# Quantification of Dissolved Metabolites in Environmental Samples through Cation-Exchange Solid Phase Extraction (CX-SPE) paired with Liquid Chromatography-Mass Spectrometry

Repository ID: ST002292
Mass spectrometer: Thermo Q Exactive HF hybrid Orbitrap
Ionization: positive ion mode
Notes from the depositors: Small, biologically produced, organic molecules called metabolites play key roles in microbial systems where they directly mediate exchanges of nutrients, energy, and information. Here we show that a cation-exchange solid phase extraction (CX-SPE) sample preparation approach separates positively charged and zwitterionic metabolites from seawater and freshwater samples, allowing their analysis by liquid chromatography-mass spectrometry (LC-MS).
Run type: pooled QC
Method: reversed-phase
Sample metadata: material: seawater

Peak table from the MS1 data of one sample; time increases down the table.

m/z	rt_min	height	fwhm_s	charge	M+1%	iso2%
190.072	2.60	1.1e5	5	-	-	-
194.154	2.60	1.3e5	4	-	-	-
143.107	2.61	9.1e4	7	-	-	-
319.173	2.61	9.0e4	6	-	-	-
181.086	2.61	6.5e4	6	-	-	-
126.092	2.63	3.1e5	4	-	-	-
129.091	2.63	1.2e5	13	-	-	-
174.055	2.63	1.1e5	4	-	-	-
324.129	2.63	8.5e4	4	-	-	-
127.021	2.64	2.0e5	5	-	-	-
145.134	2.65	1.7e5	6	-	-	-
123.117	2.65	1.2e5	6	-	-	-
107.086	2.66	9.6e4	7	-	-	-
110.522	2.66	1.6e5	18	-	-	-
99.014	2.66	1.1e5	11	-	-	-
127.075	2.67	1.2e5	4	-	-	-
175.050	2.68	1.0e5	53	-	-	-
172.133	2.69	1.2e5	6	-	-	-
213.925	2.69	8.1e4	5	3	42	-
155.107	2.70	1.3e5	7	-	-	-
180.102	2.70	1.1e5	4	-	-	-
199.997	2.71	6.7e4	147	-	-	-
139.112	2.73	7.4e4	11	-	-	-
149.023	2.74	2.5e5	19	-	-	-
109.065	2.75	1.5e5	5	-	-	-
186.113	2.75	7.4e4	5	-	-	-
169.086	2.75	2.1e5	6	1	10	-
111.081	2.76	1.8e5	10	-	-	-
168.138	2.76	8.2e4	12	-	-	-
154.123	2.78	1.5e5	28	-	-	-
139.039	2.79	6.5e4	6	-	-	-
371.228	2.80	2.3e5	5	1	18	-
409.184	2.80	7.9e4	5	-	-	-
416.286	2.81	2.8e5	6	1	21	-
127.076	2.81	1.7e5	3	-	-	-
226.090	2.82	5.0e5	6	-	-	-
177.055	2.82	1.5e5	79	-	-	-
158.096	2.82	9.9e4	8	-	-	-
149.023	2.83	2.1e5	5	1	11	-
162.055	2.83	9.4e4	4	-	-	-
99.014	2.87	8.7e4	3	-	-	-
208.133	2.88	8.2e4	5	-	-	-
149.023	2.90	1.9e5	4	-	-	-
193.084	2.90	7.4e4	4	-	-	-
402.234	2.90	3.4e5	5	-	-	-
171.102	2.90	1.8e5	12	-	-	-
111.044	2.90	1.3e5	5	-	-	-
126.972	2.90	1.0e5	218	-	-	-
147.055	2.92	5.4e5	5	-	-	-
136.076	2.92	7.9e4	5	-	-	-
128.107	2.93	5.9e5	7	1	8	-
153.091	2.93	2.1e5	10	-	-	-
110.522	2.94	1.8e5	2	-	-	-
271.917	2.94	9.1e4	180	-	-	-
216.159	2.94	7.3e4	13	-	-	-
222.493	2.94	1.1e5	4	-	-	-
188.128	2.94	8.2e4	8	-	-	-
236.222	2.94	6.4e4	5	-	-	-
145.122	2.95	3.2e5	5	1	12	-
99.014	2.95	1.0e5	3	-	-	-
396.313	2.95	8.5e4	3	-	-	-
131.064	2.95	8.2e4	5	-	-	-
169.122	2.95	8.1e4	14	-	-	-
347.241	2.95	2.2e5	3	1	18	-
229.122	2.95	1.6e5	4	-	-	-
202.016	2.95	1.2e5	4	-	-	-
251.201	2.95	1.1e5	4	-	-	-
130.086	2.95	1.1e5	6	-	-	-
145.017	2.95	9.7e4	4	-	-	-
231.108	2.95	7.1e4	4	-	-	-
233.097	2.96	3.6e5	4	1	13	-
182.106	2.96	3.2e5	3	2	16	-
263.058	2.96	2.3e5	4	-	-	-
186.044	2.96	2.1e5	4	-	-	-
149.023	2.96	2.1e5	3	-	-	-
142.123	2.96	1.6e5	5	-	-	-
262.050	2.96	1.6e5	5	-	-	-
228.098	2.96	8.3e4	5	-	-	-
252.198	2.96	4.3e5	5	-	-	-
101.097	2.96	4.0e5	4	-	-	-
121.557	2.96	1.9e5	4	-	-	-
262.238	2.96	9.1e4	4	-	-	-
288.112	2.96	8.9e4	4	-	-	-
207.585	2.96	7.4e4	4	-	-	-
224.167	2.96	7.0e4	4	-	-	-
204.054	2.96	6.6e4	4	-	-	-
201.089	2.97	2.2e5	4	-	-	-
142.572	2.97	1.1e5	4	-	-	-
181.034	2.97	1.0e5	300	-	-	-
447.347	2.97	8.4e4	8	-	-	-
253.103	2.97	6.5e4	5	-	-	-
119.054	2.98	1.7e5	4	-	-	-
211.144	2.98	2.2e5	4	-	-	-
122.060	2.99	1.4e5	3	-	-	-
99.014	2.99	9.7e4	4	-	-	-
273.955	3.00	7.5e4	144	-	-	-
197.097	3.00	2.7e5	1	-	-	-
151.091	3.00	2.5e5	1	-	-	-
222.494	3.00	8.7e4	5	-	-	-
152.098	3.02	9.5e4	4	-	-	-
110.522	3.03	1.4e5	5	-	-	-
198.100	3.03	1.0e5	4	-	-	-
99.014	3.03	7.8e4	1	-	-	-
159.052	3.04	9.1e4	4	-	-	-
219.079	3.04	8.8e4	4	-	-	-
158.549	3.04	8.8e4	4	-	-	-
218.073	3.05	8.4e4	4	-	-	-
179.086	3.05	7.9e4	4	-	-	-
101.060	3.06	1.9e5	5	-	-	-
178.080	3.06	8.4e4	4	-	-	-
129.055	3.06	1.7e5	5	-	-	-
125.060	3.06	1.7e5	6	-	-	-
252.217	3.07	1.1e5	11	-	-	-
149.023	3.08	1.8e5	3	-	-	-
119.049	3.08	7.1e4	5	-	-	-
207.159	3.09	1.7e5	9	-	-	-
186.149	3.09	1.7e5	6	-	-	-
229.141	3.10	9.8e4	10	-	-	-
181.084	3.10	9.5e4	4	-	-	-
95.086	3.10	4.9e5	5	1	8	-
141.091	3.10	1.8e5	8	-	-	-
159.102	3.10	8.6e4	5	-	-	-
208.133	3.10	7.4e4	6	-	-	-
125.096	3.13	1.1e5	7	-	-	-
150.091	3.13	1.5e5	4	-	-	-
232.154	3.13	1.1e5	7	-	-	-
143.107	3.14	1.4e5	5	-	-	-
183.102	3.15	8.7e4	9	-	-	-
110.522	3.16	1.7e5	12	-	-	-
113.096	3.16	8.0e4	5	-	-	-
134.060	3.16	2.4e5	4	-	-	-
147.044	3.17	1.6e5	4	1	13	-
200.165	3.18	2.1e5	21	-	-	-
457.112	3.19	1.4e5	6	-	-	-
292.100	3.19	2.1e5	4	1	17	-
462.291	3.20	1.5e5	6	1	26	-
120.056	3.21	8.4e4	5	-	-	-
136.076	3.22	1.6e5	5	-	-	-
129.128	3.22	7.8e4	4	-	-	-
130.123	3.25	3.6e5	5	1	9	-
99.014	3.25	1.1e5	3	-	-	-
204.123	3.25	6.6e4	5	-	-	-
124.048	3.26	6.5e4	6	-	-	-
139.092	3.29	9.8e4	5	-	-	-
168.138	3.30	1.0e5	14	-	-	-
202.086	3.31	1.1e5	5	-	-	-
270.113	3.31	6.6e4	3	-	-	-
97.065	3.32	8.1e4	62	-	-	-
136.103	3.33	5.9e5	4	1	5	-
152.099	3.35	1.1e5	4	-	-	-
134.090	3.36	2.2e5	4	-	-	-
138.055	3.37	1.4e5	6	-	-	-
102.533	3.37	7.0e4	7	-	-	-
99.014	3.37	9.9e4	2	-	-	-
301.137	3.39	7.8e4	7	-	-	-
226.180	3.40	1.4e5	7	-	-	-
180.102	3.40	9.1e4	7	-	-	-
188.563	3.42	2.1e5	6	-	-	-
271.152	3.42	9.1e4	7	-	-	-
322.051	3.42	7.0e4	4	-	-	-
130.065	3.42	1.2e5	5	-	-	-
99.014	3.43	9.2e4	8	-	-	-
129.091	3.44	7.0e4	7	-	-	-
157.047	3.44	2.4e5	90	-	-	-
190.050	3.45	6.6e4	5	-	-	-
222.495	3.47	6.4e4	5	-	-	-
267.207	3.48	7.4e4	5	-	-	-
198.149	3.48	6.5e4	6	-	-	-
102.533	3.49	8.4e4	7	-	-	-
358.244	3.51	8.0e4	5	-	-	-
135.117	3.51	7.4e4	5	-	-	-
213.925	3.52	7.1e4	7	-	-	-
143.107	3.54	1.6e5	5	-	-	-
135.044	3.54	2.3e5	5	-	-	-
163.039	3.54	2.0e5	5	-	-	-
188.564	3.55	2.4e5	4	-	-	-
125.096	3.55	9.6e4	7	-	-	-
222.497	3.55	7.0e4	5	-	-	-
372.223	3.55	6.7e4	3	-	-	-
179.037	3.56	3.0e5	368	-	-	-
296.243	3.56	1.5e5	9	-	-	-
219.544	3.56	1.4e5	4	-	-	-
219.104	3.56	6.6e4	4	-	-	-
210.538	3.57	1.8e5	3	2	28	-
231.051	3.57	1.5e5	3	2	20	-
254.070	3.57	1.2e5	3	-	-	-
102.533	3.57	9.8e4	5	-	-	-
99.532	3.57	2.8e5	185	-	-	-
243.044	3.57	1.6e5	4	1	15	-
175.097	3.57	1.0e5	3	-	-	-
148.052	3.57	9.8e4	4	-	-	-
99.014	3.57	9.3e4	5	-	-	-
222.495	3.57	8.5e4	4	-	-	-
338.025	3.57	7.9e4	4	-	-	-
208.036	3.57	7.5e4	3	-	-	-
157.086	3.58	1.2e5	4	-	-	-
265.191	3.58	9.9e4	4	-	-	-
150.091	3.58	7.1e4	5	-	-	-
157.134	3.59	4.4e5	5	1	7	-
459.526	3.59	9.2e4	8	-	-	-
234.034	3.59	1.4e5	4	-	-	-
439.563	3.60	3.1e5	9	2	32	-
834.092	3.62	8.9e4	9	1	32	-
136.076	3.62	8.9e4	8	-	-	-
418.553	3.62	7.4e4	7	-	-	-
280.169	3.62	7.0e4	4	-	-	-
202.144	3.63	7.0e4	5	-	-	-
316.064	3.63	1.3e5	3	1	23	-
274.144	3.63	7.9e4	4	-	-	-
189.066	3.64	6.7e4	4	-	-	-
162.091	3.64	1.4e5	4	-	-	-
460.312	3.65	2.0e5	5	1	23	-
437.236	3.65	4.6e5	5	-	-	-
264.181	3.65	2.1e5	3	1	13	-
241.105	3.65	1.9e5	3	-	-	-
415.254	3.65	1.9e5	4	1	18	-
236.149	3.65	1.6e5	4	-	-	-
113.060	3.66	3.8e5	4	1	6	-
219.123	3.66	1.3e5	4	-	-	-
102.533	3.66	9.3e4	4	-	-	-
226.180	3.67	2.0e5	6	-	-	-
438.239	3.67	8.9e4	5	-	-	-
99.014	3.68	8.9e4	5	-	-	-
115.958	3.68	7.8e4	171	-	-	-
204.139	3.70	7.4e4	3	-	-	-
446.260	3.71	3.3e5	4	1	19	-
195.088	3.71	2.3e5	281	-	-	-
111.044	3.71	1.1e5	5	-	-	-
102.533	3.71	9.3e4	4	-	-	-
198.149	3.71	7.5e4	5	-	-	-
173.081	3.72	5.3e5	2	-	-	-
138.091	3.72	2.7e5	6	-	-	-
155.070	3.72	1.4e5	4	-	-	-
141.037	3.73	1.1e5	4	-	-	-
255.944	3.74	2.1e5	208	-	-	-
188.563	3.74	2.4e5	11	-	-	-
438.555	3.74	1.8e5	12	2	40	-
446.552	3.75	2.4e5	9	2	30	-
124.076	3.76	9.4e4	5	-	-	-
102.533	3.77	1.0e5	3	-	-	-
169.142	3.77	6.5e4	10	-	-	-
99.014	3.78	1.0e5	8	-	-	-
177.040	3.80	1.2e5	3	-	-	-
268.104	3.80	1.2e5	3	-	-	-
167.086	3.83	1.8e5	4	-	-	-
213.092	3.83	1.5e5	5	-	-	-
195.081	3.83	1.4e5	4	-	-	-
316.064	3.84	1.3e5	3	-	-	-
506.318	3.86	3.5e5	3	1	22	-
228.081	3.86	8.9e4	3	-	-	-
511.273	3.86	8.1e4	3	-	-	-
159.065	3.87	1.7e5	4	-	-	-
236.113	3.87	3.1e5	4	1	10	-
322.051	3.87	1.6e5	4	-	-	-
151.091	3.87	8.6e4	7	-	-	-
217.191	3.88	1.6e5	8	-	-	-
264.144	3.88	9.7e4	4	-	-	-
131.107	3.88	7.6e4	4	-	-	-
236.186	3.88	2.7e5	4	1	13	-
223.046	3.88	2.4e5	4	-	-	-
213.110	3.88	1.9e5	4	-	-	-
228.136	3.89	5.0e5	4	1	10	-
127.016	3.89	4.0e5	4	-	-	-
205.060	3.89	2.6e5	4	-	-	-
162.055	3.89	2.0e5	4	-	-	-
140.011	3.89	1.7e5	4	-	-	-
208.154	3.89	1.3e5	4	-	-	-
191.128	3.89	4.9e5	4	1	10	-
101.060	3.89	3.1e5	4	-	-	-
109.102	3.89	2.0e5	10	-	-	-
194.115	3.89	9.7e4	8	-	-	-
188.128	3.90	3.6e5	3	1	11	-
230.175	3.90	9.1e4	4	-	-	-
210.110	3.90	8.8e4	3	-	-	-
170.118	3.90	6.2e5	3	1	9	-
172.133	3.90	4.1e5	8	1	11	-
142.123	3.90	2.1e5	4	-	-	-
233.186	3.90	2.0e5	4	1	13	-
151.080	3.90	1.7e5	3	-	-	-
124.112	3.90	9.8e4	4	-	-	-
167.107	3.91	2.1e5	5	-	-	-
185.117	3.91	9.1e4	6	-	-	-
141.037	3.92	1.6e5	5	-	-	-
202.144	3.92	8.4e4	4	-	-	-
183.138	3.92	7.3e4	3	-	-	-
135.097	3.92	9.2e4	7	-	-	-
222.496	3.92	7.1e4	14	-	-	-
102.533	3.94	1.3e5	9	-	-	-
102.533	3.97	1.3e5	1	-	-	-
314.085	3.98	1.2e5	3	-	-	-
237.149	3.99	4.0e5	5	1	15	-
190.050	3.99	1.2e5	3	-	-	-
99.014	3.99	8.9e4	7	-	-	-
252.217	3.99	3.8e5	4	1	12	-
188.563	3.99	2.8e5	14	-	-	-
224.186	3.99	2.7e5	4	1	12	-
229.141	3.99	2.3e5	4	-	-	-
102.533	3.99	1.2e5	1	-	-	-
200.165	4.01	1.4e5	7	-	-	-
151.097	4.01	9.2e4	7	-	-	-
99.014	4.01	8.3e4	8	-	-	-
226.180	4.02	2.7e5	5	1	15	-
139.112	4.02	1.5e5	6	-	-	-
157.122	4.03	7.7e4	5	-	-	-
183.102	4.04	1.1e5	4	-	-	-
392.205	4.05	6.4e4	3	-	-	-
188.563	4.05	2.7e5	4	-	-	-
102.533	4.05	1.4e5	5	-	-	-
230.118	4.06	6.9e4	6	-	-	-
223.046	4.06	2.5e5	3	-	-	-
268.104	4.06	7.2e4	3	-	-	-
188.563	4.10	2.9e5	3	-	-	-
141.051	4.11	1.9e5	316	-	-	-
197.117	4.13	8.4e4	4	-	-	-
252.181	4.13	7.4e4	5	-	-	-
280.212	4.13	1.7e5	6	-	-	-
235.154	4.14	1.7e5	6	-	-	-
188.563	4.14	2.9e5	3	-	-	-
257.136	4.14	2.2e5	6	-	-	-
504.338	4.15	2.1e5	4	1	24	-
140.107	4.15	9.1e4	8	-	-	-
481.262	4.16	4.0e5	4	1	23	-
459.280	4.16	1.8e5	4	1	24	-
194.118	4.16	1.7e5	34	-	-	-
111.985	4.16	9.7e4	183	-	-	-
225.160	4.16	8.0e4	3	-	-	-
199.097	4.16	7.3e4	4	-	-	-
204.102	4.18	1.4e5	3	-	-	-
99.014	4.18	7.0e4	5	-	-	-
313.049	4.19	9.4e4	3	-	-	-
145.065	4.20	7.2e4	14	-	-	-
188.563	4.21	3.1e5	2	-	-	-
151.112	4.21	1.0e5	17	-	-	-
490.286	4.22	3.0e5	3	1	19	-
206.118	4.22	1.0e5	4	-	-	-
177.091	4.22	7.4e4	7	-	-	-
130.123	4.23	3.0e5	4	-	-	-
252.080	4.24	2.3e5	2	2	18	-
231.567	4.24	1.5e5	3	-	-	-
121.966	4.24	6.8e4	4	-	-	-
382.150	4.24	1.3e5	3	-	-	-
405.135	4.24	9.0e4	2	-	-	-
467.106	4.24	7.6e4	2	-	-	-
153.055	4.25	3.0e5	4	-	-	-
188.563	4.25	2.7e5	1	-	-	-
169.122	4.25	1.1e5	21	-	-	-
99.014	4.25	7.9e4	4	-	-	-
424.557	4.27	6.2e5	7	2	29	-
550.344	4.27	4.0e5	3	1	22	-
149.060	4.28	1.1e5	5	-	-	-
174.055	4.28	6.8e4	4	-	-	-
102.533	4.29	1.5e5	15	-	-	-
107.086	4.29	1.3e5	14	-	-	-
188.563	4.30	3.4e5	9	-	-	-
162.091	4.30	1.6e5	6	-	-	-
183.186	4.30	1.3e5	10	-	-	-
226.180	4.30	1.6e5	6	-	-	-
316.064	4.30	7.6e4	3	-	-	-
183.102	4.32	1.0e5	5	-	-	-
99.014	4.32	7.2e4	3	-	-	-
200.128	4.32	7.3e4	4	-	-	-
103.956	4.33	1.8e5	4	-	-	-
135.097	4.33	1.5e5	3	-	-	-
121.065	4.33	1.1e5	5	-	-	-
121.966	4.34	4.5e5	3	-	-	-
123.965	4.34	1.9e5	3	-	-	-
105.954	4.34	8.3e4	3	-	-	-
102.533	4.35	1.3e5	1	-	-	-
169.134	4.35	1.2e5	3	-	-	-
124.112	4.35	8.6e4	3	-	-	-
155.107	4.36	1.2e5	5	-	-	-
207.088	4.37	2.0e5	3	-	-	-
205.097	4.37	9.2e4	4	-	-	-
206.082	4.38	1.5e5	3	-	-	-
99.014	4.40	6.8e4	5	-	-	-
224.128	4.40	1.4e5	5	1	18	-
168.138	4.41	1.9e5	14	-	-	-
188.563	4.43	3.0e5	5	2	14	-
273.181	4.43	9.5e4	3	-	-	-
111.021	4.44	4.4e5	67	-	-	-
159.117	4.47	1.4e5	4	-	-	-
285.131	4.47	7.1e4	3	-	-	-
263.149	4.47	6.7e4	3	-	-	-
222.498	4.47	6.5e4	15	-	-	-
280.176	4.47	9.5e4	3	-	-	-
328.100	4.48	4.5e5	3	1	22	-
206.118	4.48	1.2e5	4	-	-	-
113.060	4.48	7.8e4	7	-	-	-
230.175	4.48	6.8e4	4	-	-	-
187.050	4.48	6.7e4	4	-	-	-
125.096	4.48	9.3e4	8	-	-	-
143.107	4.48	8.3e4	8	-	-	-
105.034	4.48	7.4e4	4	-	-	-
525.289	4.51	3.0e5	4	1	24	-
548.365	4.51	1.3e5	3	1	30	-
503.307	4.52	1.7e5	3	1	24	-
351.077	4.52	1.5e5	3	-	-	-
381.138	4.52	1.2e5	3	-	-	-
99.014	4.52	6.4e4	4	-	-	-
144.138	4.53	2.4e5	6	1	9	-
